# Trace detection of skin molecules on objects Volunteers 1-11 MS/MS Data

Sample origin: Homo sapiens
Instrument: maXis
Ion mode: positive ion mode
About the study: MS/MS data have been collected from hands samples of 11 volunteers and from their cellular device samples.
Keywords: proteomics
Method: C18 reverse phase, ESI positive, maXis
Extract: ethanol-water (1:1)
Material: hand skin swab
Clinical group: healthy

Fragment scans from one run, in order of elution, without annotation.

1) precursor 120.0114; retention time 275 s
> 77.0228 / 37
> 96.9925 / 100
> 102.0155 / 46
> 120.0080 / 54

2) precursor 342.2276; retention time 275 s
> 99.0284 / 16
> 132.0889 / 18
> 156.8365 / 26
> 170.1130 / 23
> 175.0774 / 19
> 186.0658 / 18
> 209.0863 / 19
> 222.7859 / 12
> 223.1096 / 19
> 224.2220 / 14
> 226.2153 / 100
> 233.0845 / 15
> 240.2255 / 16
> 244.2061 / 15
> 249.3111 / 18
> 261.1076 / 15
> 270.2459 / 22
> 277.1456 / 18
> 279.0860 / 12
> 279.1192 / 15
> 289.1326 / 18
> 299.3570 / 11
> 301.0800 / 18
> 309.1117 / 10
> 320.0752 / 18
> 320.6661 / 7
> 325.1980 / 18
> 325.2769 / 26
> 326.2282 / 13
> 327.2204 / 12
> 340.1867 / 20

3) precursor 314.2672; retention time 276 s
> 97.0610 / 34
> 97.9959 / 42
> 113.0985 / 36
> 135.0793 / 30
> 142.0082 / 18
> 150.0712 / 53
> 188.1468 / 34
> 191.1927 / 32
> 192.1013 / 23
> 195.1483 / 46
> 197.2376 / 32
> 213.1230 / 24
> 214.1055 / 46
> 216.1212 / 39
> 222.0885 / 41
> 223.0766 / 32
> 230.1301 / 42
> 231.1722 / 30
> 234.0934 / 17
> 234.9615 / 55
> 238.1060 / 36
> 240.0803 / 19
> 246.2177 / 41
> 248.2316 / 34
> 249.1977 / 36
> 251.2332 / 19
> 259.1761 / 43
> 260.2691 / 31
> 261.1908 / 30
> 278.2499 / 100
> 284.1689 / 36
> 291.1649 / 46
> 294.9339 / 29
> 306.1566 / 48
> 314.2680 / 30

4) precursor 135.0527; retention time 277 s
> 78.9548 / 4
> 91.1007 / 23
> 119.0638 / 32
> 135.0521 / 100

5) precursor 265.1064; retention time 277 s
> 175.0273 / 6
> 192.0380 / 13
> 193.0149 / 13
> 201.0295 / 17
> 205.1170 / 16
> 222.9906 / 20
> 229.2200 / 15
> 230.9547 / 16
> 247.1300 / 12
> 249.1131 / 16
> 260.1249 / 10
> 263.2651 / 5
> 265.1068 / 100

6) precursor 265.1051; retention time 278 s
> 152.0759 / 7
> 154.0938 / 5
> 175.2045 / 6
> 196.2057 / 6
> 227.0841 / 4
> 234.2002 / 10
> 234.2398 / 4
> 241.0863 / 9
> 247.2177 / 3
> 260.9726 / 6
> 265.1033 / 100

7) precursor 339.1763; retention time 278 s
> 155.1077 / 12
> 184.0825 / 10
> 192.0546 / 24
> 203.0282 / 21
> 218.8757 / 19
> 235.1020 / 10
> 238.0725 / 12
> 238.2167 / 20
> 240.2284 / 15
> 240.2594 / 20
> 250.0747 / 13
> 261.0690 / 13
> 279.1025 / 20
> 282.8765 / 26
> 287.9366 / 12
> 291.1653 / 22
> 295.1939 / 24
> 298.9510 / 12
> 303.2373 / 11
> 304.2390 / 17
> 304.3431 / 11
> 304.9749 / 8
> 305.2042 / 19
> 317.1959 / 10
> 318.1104 / 11
> 318.6676 / 21
> 321.2076 / 6
> 323.2248 / 22
> 325.1944 / 17
> 337.1963 / 22
> 339.1786 / 100

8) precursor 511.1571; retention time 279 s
> 81.0253 / 19
> 89.0640 / 22
> 104.1072 / 18
> 133.0856 / 23
> 155.0309 / 18
> 167.0739 / 19
> 169.1183 / 25
> 185.0904 / 22
> 207.0675 / 31
> 235.1691 / 18
> 240.2224 / 30
> 241.2283 / 20
> 265.1047 / 20
> 266.1096 / 22
> 268.1281 / 19
> 280.0004 / 20
> 287.0868 / 20
> 337.2145 / 18
> 343.2087 / 20
> 349.0959 / 27
> 352.2319 / 23
> 367.2332 / 21
> 371.1924 / 21
> 445.2690 / 18
> 448.8098 / 18
> 462.2873 / 23
> 475.3742 / 25
> 481.2245 / 20
> 490.6551 / 23
> 508.2984 / 20
> 508.7628 / 18
> 509.2623 / 21
> 509.2994 / 47
> 509.3181 / 21
> 509.3300 / 32
> 511.1539 / 100

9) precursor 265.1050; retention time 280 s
> 92.9303 / 10
> 149.0959 / 5
> 152.0709 / 10
> 191.1625 / 9
> 194.1495 / 12
> 198.1102 / 10
> 201.9583 / 10
> 202.1138 / 13
> 210.1718 / 6
> 219.1522 / 11
> 231.1723 / 11
> 236.2469 / 10
> 241.1356 / 12
> 250.1501 / 13
> 253.1568 / 3
> 255.7298 / 4
> 265.1067 / 100

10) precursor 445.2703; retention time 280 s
> 140.9886 / 3
> 160.9863 / 4
> 171.0973 / 3
> 177.1306 / 3
> 183.1709 / 4
> 205.9432 / 3
> 206.0465 / 38
> 208.0321 / 3
> 209.0517 / 3
> 228.2484 / 3
> 233.1208 / 3
> 240.2324 / 52
> 241.2316 / 20
> 242.2394 / 3
> 245.1392 / 4
> 258.0281 / 3
> 259.1485 / 3
> 286.3000 / 4
> 291.1685 / 3
> 298.1570 / 3
> 301.3111 / 3
> 307.2709 / 15
> 308.1367 / 3
> 308.2649 / 3
> 329.1839 / 3
> 359.2050 / 3
> 367.7668 / 3
> 381.2064 / 3
> 389.2556 / 4
> 429.2397 / 4
> 442.2658 / 3
> 442.2983 / 4
> 443.1846 / 3
> 443.2582 / 5
> 443.3027 / 3
> 445.2719 / 100

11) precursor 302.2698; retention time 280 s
> 81.0987 / 23
> 85.1016 / 18
> 97.0963 / 25
> 107.0828 / 27
> 111.1128 / 10
> 113.0592 / 43
> 123.1236 / 18
> 148.9866 / 17
> 169.1337 / 19
> 177.1624 / 23
> 183.1688 / 20
> 211.7549 / 12
> 222.1805 / 25
> 226.2179 / 19
> 227.1589 / 25
> 234.2305 / 31
> 236.2395 / 23
> 241.2375 / 19
> 244.0692 / 18
> 246.0119 / 21
> 246.2178 / 21
> 248.2318 / 16
> 249.1351 / 23
> 249.2179 / 35
> 250.2382 / 17
> 252.1736 / 29
> 264.2258 / 17
> 264.3020 / 18
> 265.1466 / 23
> 266.2432 / 100
> 267.2507 / 38
> 284.2160 / 29
> 284.2583 / 26
> 299.0231 / 19
> 302.2672 / 32

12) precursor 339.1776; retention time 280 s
> 112.9443 / 19
> 116.0792 / 23
> 125.0666 / 22
> 143.0649 / 17
> 145.0486 / 24
> 183.1930 / 19
> 193.1641 / 17
> 211.1331 / 15
> 214.1755 / 24
> 236.0146 / 12
> 240.2324 / 100
> 241.2684 / 19
> 251.1987 / 22
> 255.0718 / 18
> 256.0893 / 18
> 282.0608 / 18
> 291.0565 / 22
> 319.1363 / 14
> 321.2360 / 16
> 323.2818 / 17
> 324.2337 / 15
> 328.8484 / 20
> 333.9099 / 25
> 334.1352 / 7
> 334.3207 / 4
> 335.8425 / 16
> 337.1956 / 17
> 339.1746 / 38

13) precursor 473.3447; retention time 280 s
> 111.0437 / 11
> 121.0403 / 10
> 124.0832 / 14
> 133.0575 / 15
> 159.1362 / 12
> 161.0614 / 15
> 177.1227 / 19
> 191.1020 / 16
> 201.1535 / 14
> 209.0632 / 13
> 217.1224 / 17
> 225.2177 / 14
> 232.8537 / 11
> 240.2315 / 17
> 242.2361 / 18
> 250.0431 / 18
> 256.2102 / 12
> 261.1813 / 11
> 265.1045 / 13
> 273.1404 / 11
> 282.0875 / 18
> 283.0872 / 12
> 301.1626 / 13
> 307.2810 / 14
> 339.2627 / 11
> 343.2970 / 11
> 356.1582 / 13
> 381.2530 / 11
> 396.0024 / 13
> 400.2725 / 11
> 402.9590 / 12
> 407.1057 / 13
> 458.7105 / 11
> 471.2457 / 13
> 471.2710 / 12
> 473.3423 / 100

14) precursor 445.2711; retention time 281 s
> 109.0159 / 8
> 111.1150 / 7
> 114.1375 / 5
> 115.9700 / 5
> 123.0817 / 7
> 146.9375 / 5
> 182.8110 / 5
> 184.1770 / 6
> 206.0448 / 56
> 207.0504 / 5
> 208.0428 / 7
> 227.1320 / 5
> 231.1210 / 8
> 237.1129 / 7
> 240.1977 / 7
> 240.2322 / 100
> 241.1400 / 6
> 241.2366 / 10
> 242.2333 / 6
> 259.1525 / 7
> 268.2225 / 5
> 285.1221 / 6
> 285.2800 / 5
> 306.8324 / 5
> 307.2715 / 17
> 308.2729 / 8
> 310.1055 / 6
> 380.2945 / 6
> 402.2607 / 7
> 404.2537 / 6
> 421.7052 / 5
> 442.2190 / 6
> 442.2697 / 6
> 443.2540 / 6
> 443.7299 / 7
> 445.2698 / 97

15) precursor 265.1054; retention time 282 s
> 100.0921 / 5
> 129.9807 / 23
> 131.9952 / 25
> 163.1099 / 17
> 193.1504 / 20
> 200.9280 / 20
> 201.0803 / 13
> 208.0809 / 25
> 241.1387 / 22
> 249.1565 / 14
> 265.1066 / 100

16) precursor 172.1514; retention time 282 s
> 78.9990 / 13
> 122.0886 / 22
> 125.9847 / 18
> 127.8669 / 21
> 128.1068 / 28
> 129.1010 / 29
> 132.0010 / 20
> 140.1092 / 21
> 142.1246 / 16
> 143.1245 / 15
> 150.0127 / 21
> 150.1128 / 25
> 153.9580 / 15
> 154.9492 / 12
> 156.1436 / 15
> 163.0337 / 20
> 170.1492 / 13
> 172.1528 / 100

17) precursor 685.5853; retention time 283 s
> 89.0562 / 4
> 107.0870 / 6
> 131.0714 / 5
> 133.0805 / 5
> 168.1033 / 4
> 188.1061 / 5
> 205.1193 / 5
> 240.2328 / 100
> 241.2352 / 21
> 242.2380 / 9
> 294.9513 / 5
> 329.2165 / 5
> 343.2984 / 44
> 344.3020 / 19
> 353.1955 / 6
> 356.2221 / 5
> 365.2816 / 11
> 371.2192 / 5
> 385.0294 / 6
> 392.7283 / 8
> 423.1808 / 5
> 453.1263 / 5
> 461.2444 / 5
> 465.4356 / 6
> 485.9919 / 5
> 493.2621 / 5
> 537.1548 / 5
> 554.8046 / 5
> 564.8184 / 7
> 565.1777 / 5
> 610.8412 / 5
> 641.2244 / 6
> 647.9099 / 5
> 683.2598 / 5
> 683.3712 / 9
> 685.5822 / 23

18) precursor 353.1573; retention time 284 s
> 92.8977 / 5
> 115.0849 / 4
> 123.0375 / 3
> 123.0794 / 3
> 128.0333 / 2
> 143.1101 / 5
> 200.1252 / 5
> 226.9641 / 4
> 228.0140 / 4
> 240.0989 / 2
> 243.2061 / 4
> 261.2198 / 4
> 263.1134 / 3
> 268.1702 / 4
> 274.1735 / 6
> 283.2310 / 4
> 288.9937 / 4
> 293.1776 / 7
> 295.1903 / 4
> 295.7544 / 4
> 305.1513 / 5
> 311.2095 / 5
> 313.2021 / 3
> 333.1035 / 2
> 334.1533 / 5
> 341.0931 / 3
> 351.1797 / 3
> 351.2058 / 4
> 353.1575 / 100

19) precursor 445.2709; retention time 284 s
> 95.0823 / 4
> 99.1056 / 4
> 111.0897 / 5
> 126.0382 / 7
> 160.9866 / 5
> 179.1106 / 6
> 183.1768 / 8
> 189.1221 / 5
> 191.0663 / 6
> 205.8604 / 5
> 206.0446 / 37
> 209.0459 / 7
> 221.2476 / 5
> 224.0580 / 7
> 227.1242 / 6
> 240.2310 / 66
> 240.2715 / 5
> 241.2373 / 19
> 242.2363 / 5
> 283.0637 / 5
> 285.2924 / 5
> 295.1698 / 6
> 307.2680 / 13
> 308.2709 / 5
> 308.3181 / 5
> 309.2793 / 6
> 343.3043 / 5
> 360.1290 / 6
> 367.1339 / 7
> 382.2594 / 6
> 399.0677 / 5
> 416.2254 / 5
> 417.2053 / 7
> 427.2326 / 5
> 438.3501 / 6
> 445.2722 / 100

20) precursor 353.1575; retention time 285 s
> 99.0541 / 12
> 107.0869 / 15
> 119.0812 / 11
> 121.1016 / 10
> 167.0990 / 10
> 169.1621 / 21
> 193.0480 / 10
> 194.2326 / 17
> 209.1465 / 21
> 218.0729 / 14
> 218.1346 / 17
> 229.0453 / 9
> 229.0754 / 10
> 239.2214 / 12
> 240.2257 / 12
> 248.0625 / 13
> 248.2035 / 12
> 253.1062 / 12
> 267.0997 / 14
> 268.9198 / 12
> 276.1959 / 13
> 281.1062 / 11
> 283.1640 / 12
> 287.1607 / 16
> 288.2402 / 12
> 294.0364 / 10
> 295.2176 / 15
> 311.0832 / 13
> 311.1639 / 13
> 315.0951 / 13
> 329.1946 / 12
> 333.1703 / 14
> 333.7535 / 29
> 351.1747 / 17
> 351.2170 / 12
> 353.1566 / 100

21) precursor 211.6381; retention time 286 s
> 100.1179 / 39
> 120.8762 / 22
> 120.9681 / 18
> 124.9843 / 29
> 167.1453 / 37
> 172.1500 / 26
> 175.1463 / 36
> 188.8131 / 47
> 191.1267 / 43
> 193.1669 / 26
> 200.1284 / 100
> 201.1309 / 45
> 203.1102 / 32

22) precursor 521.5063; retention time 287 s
> 99.0422 / 46
> 140.0950 / 51
> 143.0840 / 41
> 147.1015 / 40
> 161.0892 / 46
> 166.0902 / 45
> 175.0746 / 37
> 210.1055 / 52
> 212.1110 / 36
> 229.1387 / 45
> 235.7947 / 52
> 267.1714 / 50
> 272.2045 / 48
> 304.9852 / 38
> 310.1299 / 38
> 317.2242 / 41
> 326.6736 / 42
> 329.9783 / 53
> 331.0016 / 38
> 331.2151 / 54
> 350.9526 / 38
> 363.2004 / 43
> 377.1671 / 36
> 377.2164 / 42
> 380.2053 / 38
> 448.9108 / 42
> 451.4977 / 49
> 455.2370 / 39
> 459.3071 / 41
> 461.9836 / 50
> 469.3268 / 40
> 471.3455 / 43
> 498.4897 / 67
> 507.4898 / 88
> 519.2955 / 85
> 519.3267 / 100

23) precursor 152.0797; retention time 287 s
> 97.0649 / 88
> 99.9807 / 65
> 106.9862 / 65
> 124.0035 / 81
> 124.9999 / 75
> 129.0210 / 79
> 129.0616 / 100
> 138.0241 / 79
> 138.0638 / 81
> 139.9303 / 44
> 141.0713 / 94
> 150.1493 / 35
> 152.0783 / 100

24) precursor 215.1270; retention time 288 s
> 105.0543 / 100
> 105.0937 / 16
> 105.8863 / 8
> 106.0583 / 24
> 137.1306 / 29
> 173.0018 / 27
> 173.0882 / 18
> 174.9746 / 29
> 193.0840 / 28
> 197.1232 / 34
> 197.1481 / 24
> 198.1550 / 29
> 199.0154 / 26
> 202.1194 / 33
> 210.0795 / 22

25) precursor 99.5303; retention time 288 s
> 79.0184 / 72
> 89.0170 / 78
> 97.0277 / 100

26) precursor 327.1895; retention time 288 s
> 76.0310 / 20
> 93.0128 / 22
> 135.0530 / 100
> 136.0683 / 21
> 143.1030 / 10
> 148.0033 / 13
> 153.1077 / 18
> 153.1348 / 13
> 189.1303 / 13
> 191.1433 / 22
> 193.0149 / 19
> 202.0318 / 17
> 207.8141 / 19
> 209.0488 / 16
> 215.1312 / 15
> 219.0227 / 26
> 221.1116 / 14
> 233.0996 / 16
> 234.1118 / 22
> 245.0707 / 19
> 245.9027 / 22
> 253.0619 / 12
> 263.1199 / 13
> 265.2178 / 15
> 267.2688 / 11
> 269.0764 / 15
> 272.1158 / 17
> 277.9539 / 13
> 279.0692 / 18
> 285.1019 / 16
> 286.2784 / 10
> 298.0711 / 25
> 304.1382 / 19
> 316.1021 / 13
> 325.1799 / 20
> 325.2731 / 22

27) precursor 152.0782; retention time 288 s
> 101.9572 / 67
> 128.0176 / 44
> 131.9517 / 32
> 136.1030 / 53
> 138.0217 / 60
> 149.0084 / 86
> 150.0737 / 100

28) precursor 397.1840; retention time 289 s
> 109.0989 / 30
> 119.0855 / 18
> 125.0966 / 18
> 155.1423 / 16
> 171.0090 / 16
> 177.0883 / 14
> 189.1112 / 18
> 197.1316 / 12
> 203.1840 / 16
> 205.1334 / 16
> 215.0554 / 12
> 227.1230 / 19
> 236.1368 / 20
> 247.1268 / 12
> 251.0915 / 13
> 261.1877 / 23
> 261.9147 / 14
> 285.1906 / 18
> 301.0833 / 18
> 332.0299 / 13
> 335.2086 / 13
> 335.2705 / 14
> 336.1779 / 15
> 339.1674 / 15
> 353.6964 / 16
> 357.1460 / 14
> 373.1068 / 16
> 373.2413 / 13
> 378.7058 / 15
> 379.1162 / 14
> 380.1548 / 19
> 380.2401 / 12
> 395.1733 / 15
> 395.2073 / 15
> 395.2706 / 12
> 397.1824 / 100

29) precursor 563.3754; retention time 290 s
> 135.9917 / 17
> 147.0870 / 22
> 151.1526 / 14
> 153.0880 / 14
> 211.0608 / 17
> 219.1169 / 20
> 220.1043 / 16
> 227.1020 / 14
> 255.1576 / 15
> 297.2408 / 15
> 302.1057 / 14
> 303.1229 / 15
> 303.1783 / 15
> 310.1825 / 14
> 317.1249 / 14
> 320.6553 / 18
> 339.1602 / 14
> 345.2011 / 15
> 364.2549 / 17
> 421.2355 / 15
> 428.7428 / 18
> 445.2857 / 15
> 446.1717 / 14
> 473.2213 / 14
> 480.4870 / 15
> 481.2331 / 14
> 508.1527 / 14
> 510.4868 / 15
> 540.4833 / 14
> 543.2658 / 14
> 544.8199 / 15
> 545.3121 / 14
> 561.0950 / 14
> 561.3448 / 40
> 561.7678 / 14
> 563.3733 / 100

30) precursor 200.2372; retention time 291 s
> 109.0992 / 21
> 123.1147 / 18
> 127.0675 / 19
> 131.9973 / 9
> 140.9565 / 15
> 141.1019 / 20
> 147.1207 / 22
> 149.9787 / 4
> 155.1174 / 15
> 157.9992 / 15
> 158.9668 / 23
> 163.1098 / 18
> 173.1150 / 17
> 174.1206 / 12
> 174.9746 / 27
> 178.9691 / 19
> 183.1176 / 17
> 189.0755 / 22
> 200.2368 / 100

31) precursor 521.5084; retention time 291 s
> 132.1093 / 45
> 141.0948 / 33
> 143.1101 / 50
> 166.0901 / 46
> 177.1094 / 46
> 191.1350 / 32
> 205.1960 / 36
> 208.0836 / 41
> 212.1138 / 33
> 227.1319 / 36
> 239.1722 / 36
> 242.9115 / 28
> 263.1327 / 38
> 295.1048 / 43
> 302.1021 / 31
> 321.2003 / 28
> 324.1584 / 28
> 325.2838 / 37
> 335.1830 / 38
> 340.1681 / 37
> 343.2084 / 33
> 353.2140 / 28
> 376.1015 / 30
> 420.1910 / 33
> 429.0804 / 30
> 450.3191 / 32
> 481.1064 / 33
> 498.4777 / 47
> 507.5105 / 69
> 509.9969 / 46
> 510.4821 / 31
> 516.4897 / 37
> 518.9696 / 42
> 519.2802 / 40
> 519.3208 / 100
> 519.3633 / 56

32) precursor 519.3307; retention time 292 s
> 99.0560 / 65
> 133.1125 / 62
> 134.0642 / 54
> 144.0825 / 91
> 168.9837 / 63
> 209.0890 / 63
> 210.0853 / 67
> 211.1272 / 69
> 220.0127 / 65
> 220.0658 / 58
> 233.1147 / 76
> 265.1497 / 73
> 310.8307 / 53
> 329.1783 / 58
> 334.9099 / 60
> 339.1474 / 71
> 349.1514 / 55
> 373.1566 / 67
> 391.1570 / 64
> 400.1490 / 54
> 415.1427 / 65
> 415.7791 / 59
> 437.1807 / 62
> 451.4932 / 74
> 457.8843 / 58
> 462.9200 / 59
> 468.7623 / 60
> 489.2019 / 51
> 493.2751 / 74
> 498.4962 / 68
> 499.0164 / 58
> 501.3147 / 51
> 507.4994 / 100
> 513.2764 / 56
> 516.2095 / 67
> 516.7835 / 69

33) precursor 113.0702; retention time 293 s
> 79.0556 / 33
> 86.0600 / 100
> 87.0669 / 48
> 87.1152 / 37
> 91.0230 / 43
> 110.0170 / 49
> 113.0712 / 31

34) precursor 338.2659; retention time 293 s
> 123.1104 / 12
> 152.9552 / 21
> 169.0303 / 21
> 209.8577 / 11
> 223.1333 / 14
> 266.9991 / 7
> 271.1785 / 13
> 273.0978 / 23
> 274.8987 / 10
> 280.8363 / 16
> 284.0652 / 6
> 293.2153 / 12
> 293.2391 / 12
> 311.2062 / 13
> 320.1249 / 10
> 321.2433 / 11
> 329.9857 / 11
> 336.1854 / 13
> 336.2218 / 10
> 338.2659 / 100

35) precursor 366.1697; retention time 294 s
> 99.0424 / 13
> 99.0800 / 7
> 109.1012 / 10
> 116.0751 / 11
> 126.9467 / 12
> 163.0035 / 8
> 167.0839 / 7
> 184.2150 / 6
> 194.1110 / 11
> 210.0655 / 8
> 213.0335 / 4
> 218.0733 / 10
> 230.1819 / 11
> 252.0351 / 3
> 257.1889 / 7
> 269.1389 / 7
> 278.1799 / 7
> 301.2115 / 10
> 307.2742 / 8
> 308.2733 / 6
> 308.9547 / 5
> 309.2204 / 7
> 317.3096 / 10
> 322.1926 / 7
> 323.1214 / 8
> 334.6777 / 11
> 343.1391 / 8
> 347.1983 / 9
> 352.2770 / 7
> 364.1681 / 6
> 364.2251 / 8
> 366.1701 / 100

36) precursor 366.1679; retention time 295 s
> 80.8929 / 4
> 113.0966 / 3
> 123.0442 / 3
> 127.0205 / 4
> 151.0989 / 3
> 152.9602 / 4
> 163.0719 / 5
> 184.0798 / 4
> 185.0390 / 3
> 197.1150 / 5
> 201.8284 / 3
> 232.8356 / 4
> 232.8568 / 2
> 259.9871 / 6
> 266.2457 / 4
> 269.1973 / 5
> 295.2144 / 6
> 298.9132 / 4
> 315.1306 / 3
> 321.1150 / 3
> 335.2525 / 4
> 347.2108 / 4
> 348.2603 / 5
> 348.2863 / 3
> 356.1359 / 5
> 356.2260 / 5
> 363.2233 / 2
> 363.6517 / 2
> 364.2247 / 3
> 366.1692 / 100

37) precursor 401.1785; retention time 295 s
> 141.0973 / 6
> 219.1435 / 6
> 219.2053 / 6
> 226.1261 / 7
> 241.1450 / 6
> 241.2407 / 6
> 249.1854 / 6
> 250.0087 / 5
> 267.9490 / 5
> 270.2410 / 6
> 271.1719 / 5
> 315.3708 / 9
> 343.6953 / 6
> 344.1812 / 6
> 344.9427 / 6
> 360.1530 / 43
> 360.3784 / 6
> 361.1506 / 18
> 362.1489 / 8
> 364.1829 / 7
> 369.1567 / 6
> 369.2408 / 6
> 377.8203 / 6
> 378.1615 / 100
> 378.2045 / 9
> 378.2534 / 6
> 379.1673 / 26
> 379.2287 / 5
> 380.1729 / 15
> 382.1974 / 6
> 392.3659 / 6
> 395.2036 / 5
> 396.1738 / 23
> 397.1692 / 9
> 398.1587 / 6
> 401.1725 / 6

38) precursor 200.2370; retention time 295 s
> 97.1042 / 8
> 109.1031 / 12
> 137.0887 / 6
> 153.9531 / 4
> 155.1076 / 10
> 159.8346 / 1
> 171.0455 / 7
> 173.1249 / 9
> 181.9891 / 6
> 200.2379 / 100

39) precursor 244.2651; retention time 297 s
> 103.0183 / 7
> 136.0660 / 18
> 165.0716 / 12
> 201.0943 / 15
> 213.1464 / 14
> 244.2670 / 100

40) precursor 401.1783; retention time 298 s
> 113.0560 / 8
> 187.9697 / 10
> 203.0905 / 8
> 221.2477 / 13
> 223.1394 / 9
> 232.0744 / 8
> 240.2315 / 13
> 241.1449 / 13
> 252.1579 / 10
> 261.1717 / 8
> 264.1598 / 8
> 270.1738 / 9
> 278.1828 / 10
> 278.8633 / 8
> 285.0918 / 9
> 288.1796 / 9
> 323.2139 / 8
> 335.1722 / 8
> 336.1779 / 9
> 339.0576 / 11
> 343.1718 / 8
> 344.1878 / 11
> 360.1518 / 94
> 361.1482 / 10
> 371.0620 / 9
> 371.1003 / 8
> 373.9141 / 8
> 376.1991 / 10
> 378.1627 / 100
> 379.1201 / 11
> 379.1695 / 21
> 380.1534 / 17
> 380.1975 / 10
> 383.9178 / 9
> 396.1777 / 19
> 397.1234 / 9
